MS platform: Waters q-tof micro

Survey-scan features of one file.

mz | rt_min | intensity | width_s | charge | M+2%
701.410 | 4.84 | 4.5e4 | 6 | - | -
668.618 | 4.88 | 2.0e4 | 2 | 1 | 12
680.475 | 4.89 | 1.5e3 | 3 | - | -
694.635 | 4.91 | 6.1e3 | 2 | 1 | 6
703.403 | 4.93 | 1.7e3 | 2 | - | -
668.614 | 4.95 | 1.5e3 | 2 | - | -
702.440 | 4.97 | 1.4e3 | 2 | - | -
301.140 | 4.98 | 1.3e3 | 5 | - | -
702.407 | 4.99 | 2.7e3 | 2 | - | -
559.519 | 4.99 | 4.4e3 | 3 | - | -
537.536 | 5.00 | 9.3e3 | 3 | 1 | 7
575.496 | 5.00 | 2.5e3 | 2 | - | -
595.591 | 5.00 | 2.0e3 | 3 | - | -
338.343 | 5.00 | 2.7e3 | 13 | - | -
560.521 | 5.00 | 1.9e3 | 3 | - | -
686.435 | 5.00 | 1.8e3 | 6 | - | -
764.642 | 5.01 | 1.9e3 | 2 | - | -
665.465 | 5.06 | 1.3e3 | 2 | - | -
686.443 | 5.09 | 1.4e3 | 2 | - | -
707.493 | 5.10 | 1.9e3 | 3 | - | -
612.598 | 5.12 | 2.9e3 | 2 | - | -
338.337 | 5.12 | 1.6e3 | 1 | - | -
516.513 | 5.12 | 9.6e3 | 2 | 1 | 8
264.266 | 5.12 | 2.0e3 | 1 | - | -
534.525 | 5.13 | 4.7e5 | 2 | 1 | 7
1126.046 | 5.13 | 1.2e5 | 2 | 1 | 32
552.535 | 5.13 | 1.1e5 | 2 | 1 | 8
574.518 | 5.13 | 9.9e4 | 3 | 1 | 8
590.492 | 5.13 | 3.7e4 | 4 | 1 | -
596.572 | 5.13 | 7.7e3 | 3 | 1 | -
1104.066 | 5.13 | 7.1e3 | 2 | 1 | 27
264.270 | 5.13 | 1.8e3 | 2 | - | -
642.502 | 5.13 | 1.4e3 | 2 | - | -
610.589 | 5.13 | 3.0e4 | 3 | 1 | 9
1142.021 | 5.13 | 5.2e3 | 3 | 1 | 44
625.622 | 5.13 | 2.7e3 | 3 | 1 | -
597.575 | 5.13 | 3.2e3 | 3 | - | -
578.533 | 5.13 | 1.9e3 | 3 | 1 | -
592.493 | 5.14 | 6.0e3 | 5 | 1 | -
555.548 | 5.14 | 1.3e3 | 2 | - | -
550.632 | 5.14 | 2.7e3 | 2 | 1 | -
665.458 | 5.14 | 1.3e3 | 6 | - | -
707.499 | 5.17 | 1.7e3 | 5 | - | -
702.412 | 5.20 | 2.0e3 | 17 | - | -
338.342 | 5.20 | 3.0e3 | 13 | - | -
685.436 | 5.22 | 2.2e3 | 5 | 1 | -
553.536 | 5.22 | 1.6e3 | 2 | - | -
686.437 | 5.23 | 1.3e3 | 8 | - | -
709.509 | 5.25 | 2.0e3 | 2 | - | -
701.410 | 5.28 | 4.3e3 | 17 | - | -
702.423 | 5.28 | 1.7e3 | 2 | - | -
186.222 | 5.29 | 1.4e3 | 17 | - | -
301.141 | 5.31 | 1.6e3 | 9 | - | -
707.492 | 5.31 | 1.3e3 | 6 | - | -
576.533 | 5.31 | 3.3e3 | 3 | - | -
554.552 | 5.31 | 3.4e3 | 2 | 1 | 10
592.509 | 5.32 | 2.4e3 | 2 | 1 | -
577.538 | 5.32 | 1.5e3 | 2 | - | -
679.427 | 5.33 | 1.3e3 | 1 | 1 | -
762.602 | 5.33 | 1.5e4 | 2 | 1 | 10
326.379 | 5.34 | 1.4e3 | 24 | - | -
685.435 | 5.37 | 2.3e3 | 11 | - | -
338.344 | 5.38 | 2.6e3 | 6 | - | -
696.651 | 5.40 | 6.4e3 | 2 | 1 | 11
551.376 | 5.41 | 1.9e3 | 6 | - | -
722.512 | 5.43 | 3.2e3 | 4 | - | -
709.513 | 5.43 | 2.5e3 | 3 | - | -
338.342 | 5.45 | 2.8e3 | 3 | - | -
832.503 | 5.45 | 2.6e3 | 3 | 1 | -
778.606 | 5.46 | 2.8e3 | 3 | 1 | -
724.563 | 5.46 | 1.8e3 | 3 | - | -
665.462 | 5.46 | 1.7e3 | 2 | - | -
764.518 | 5.46 | 9.5e3 | 3 | 1 | -
758.509 | 5.46 | 8.8e3 | 3 | 1 | -
739.527 | 5.46 | 1.6e3 | 3 | 1 | -
720.554 | 5.47 | 6.9e5 | 3 | 1 | 10
579.534 | 5.47 | 6.2e4 | 2 | 1 | 9
742.535 | 5.47 | 7.5e4 | 3 | 1 | 13
760.503 | 5.47 | 1.5e3 | 3 | - | -
664.457 | 5.48 | 4.2e3 | 8 | - | -
765.519 | 5.48 | 3.4e3 | 4 | 1 | -
780.487 | 5.48 | 1.3e3 | 3 | 1 | -
531.475 | 5.48 | 2.1e3 | 2 | - | -
475.414 | 5.49 | 2.4e4 | 2 | 1 | 6
548.504 | 5.49 | 1.2e4 | 2 | 1 | -
419.352 | 5.49 | 1.2e4 | 2 | 1 | 6
577.534 | 5.50 | 2.5e3 | 2 | 1 | -
569.434 | 5.50 | 1.2e4 | 2 | 1 | 19
576.534 | 5.50 | 7.0e3 | 2 | 1 | 12
553.460 | 5.50 | 3.6e3 | 2 | 1 | -
569.431 | 5.50 | 1.2e4 | 3 | 1 | 19
709.510 | 5.50 | 2.2e3 | 4 | - | -
722.498 | 5.50 | 1.6e3 | 2 | - | -
685.429 | 5.50 | 1.3e3 | 2 | 1 | -
722.510 | 5.52 | 2.6e3 | 6 | - | -
721.493 | 5.53 | 2.4e3 | 3 | - | -
186.222 | 5.55 | 1.4e3 | 9 | - | -
301.141 | 5.55 | 1.5e3 | 5 | - | -
565.566 | 5.56 | 1.2e4 | 2 | 1 | -
587.548 | 5.56 | 6.7e3 | 2 | 1 | 9
